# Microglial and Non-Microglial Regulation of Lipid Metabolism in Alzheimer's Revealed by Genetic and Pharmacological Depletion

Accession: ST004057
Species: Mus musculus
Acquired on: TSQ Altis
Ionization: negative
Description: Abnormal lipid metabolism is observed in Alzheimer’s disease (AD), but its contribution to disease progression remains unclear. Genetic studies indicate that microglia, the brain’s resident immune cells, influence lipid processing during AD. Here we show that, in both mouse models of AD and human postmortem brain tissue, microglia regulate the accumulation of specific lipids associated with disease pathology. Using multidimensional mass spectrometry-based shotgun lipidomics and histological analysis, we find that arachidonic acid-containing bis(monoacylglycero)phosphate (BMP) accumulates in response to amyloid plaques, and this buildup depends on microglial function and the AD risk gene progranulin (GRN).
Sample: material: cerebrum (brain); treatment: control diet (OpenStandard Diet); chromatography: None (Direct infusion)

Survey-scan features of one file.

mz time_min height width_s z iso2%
946.6 0.13 7.7e3 4 - -
953.9 0.13 7.3e3 6 - -
612.7 0.13 6.9e3 4 - -
925.0 0.13 5.8e3 2 - -
980.6 0.13 5.6e3 2 - -
748.7 0.14 5.7e4 6 1 -
676.4 0.14 4.8e4 2 - -
820.6 0.14 4.7e4 4 - -
642.3 0.14 4.6e4 3 - -
679.7 0.14 3.9e4 7 - -
846.6 0.14 3.6e4 4 - -
809.7 0.14 3.5e4 3 - -
756.8 0.14 3.4e4 3 - -
761.4 0.14 3.4e4 3 - -
630.4 0.14 2.7e4 3 - -
811.5 0.14 2.5e4 4 - -
903.0 0.14 2.5e4 4 - -
932.5 0.14 2.2e4 5 1 -
598.9 0.14 2.1e4 3 - -
747.0 0.14 2.0e4 3 - -
954.8 0.14 1.9e4 6 - -
551.6 0.14 1.8e4 3 - -
713.2 0.14 1.8e4 3 - -
637.4 0.14 1.7e4 3 - -
948.8 0.14 1.7e4 4 - -
638.4 0.14 1.7e4 4 - -
578.5 0.14 1.4e4 2 - -
519.2 0.14 1.3e4 5 - -
899.5 0.14 1.3e4 4 - -
669.4 0.14 1.3e4 5 - -
990.7 0.14 1.3e4 4 - -
504.3 0.14 1.2e4 4 - -
535.2 0.14 1.1e4 2 - -
502.1 0.14 1.1e4 5 - -
514.4 0.14 1.1e4 2 - -
618.3 0.14 9.3e3 3 - -
953.4 0.14 6.8e3 6 - -
570.3 0.15 4.4e4 4 - -
739.3 0.15 4.3e4 3 - -
888.2 0.15 4.3e4 5 - -
805.1 0.15 2.8e4 3 - -
628.4 0.15 2.8e4 4 1 -
557.2 0.15 2.6e4 4 - -
853.3 0.15 2.3e4 2 - -
771.4 0.15 2.0e4 3 - -
595.3 0.15 1.9e4 3 - -
641.5 0.15 1.9e4 4 - -
596.3 0.15 1.8e4 6 - -
583.4 0.15 1.8e4 4 - -
567.3 0.15 1.7e4 4 - -
511.4 0.15 1.7e4 7 - -
974.1 0.15 1.4e4 3 - -
506.5 0.15 1.4e4 4 - -
618.8 0.15 1.3e4 4 - -
664.2 0.15 1.3e4 3 - -
575.6 0.15 1.2e4 11 - -
947.6 0.15 1.1e4 7 - -
859.5 0.15 1.1e4 4 - -
695.0 0.15 1.1e4 3 - -
507.5 0.15 1.0e4 7 - -
902.4 0.15 8.6e3 4 - -
926.2 0.15 8.3e3 5 - -
998.8 0.15 7.6e3 4 - -
515.2 0.15 7.1e3 4 - -
840.6 0.16 4.2e4 5 - -
863.7 0.16 3.7e4 2 - -
816.5 0.16 3.5e4 4 1 -
697.3 0.16 2.9e4 3 - -
884.6 0.16 2.6e4 5 - -
601.3 0.16 2.6e4 3 - -
879.6 0.16 2.3e4 3 1 -
691.4 0.16 2.2e4 5 - -
897.5 0.16 2.0e4 5 - -
986.6 0.16 2.0e4 5 - -
878.0 0.16 1.8e4 4 - -
721.3 0.16 1.7e4 4 - -
577.4 0.16 1.4e4 5 - -
819.3 0.16 1.3e4 3 - -
548.4 0.16 1.1e4 4 - -
929.7 0.16 9.8e3 8 - -
574.1 0.16 8.2e3 5 - -
916.0 0.16 7.3e3 6 - -
742.4 0.17 4.3e4 4 - -
702.6 0.17 3.1e4 7 1 -
809.2 0.17 2.8e4 4 - -
892.8 0.17 2.6e4 3 1 -
692.5 0.17 2.6e4 5 - -
622.5 0.17 2.3e4 3 - -
730.8 0.17 2.1e4 5 - -
562.4 0.17 2.0e4 9 - -
661.6 0.17 1.9e4 4 - -
527.3 0.17 1.6e4 2 - -
753.6 0.17 1.6e4 3 - -
783.0 0.17 1.5e4 2 - -
707.7 0.17 1.5e4 3 - -
617.5 0.17 1.3e4 5 - -
584.2 0.17 1.1e4 3 - -
735.2 0.17 1.1e4 3 - -
564.5 0.17 1.1e4 2 - -
640.6 0.17 1.0e4 5 - -
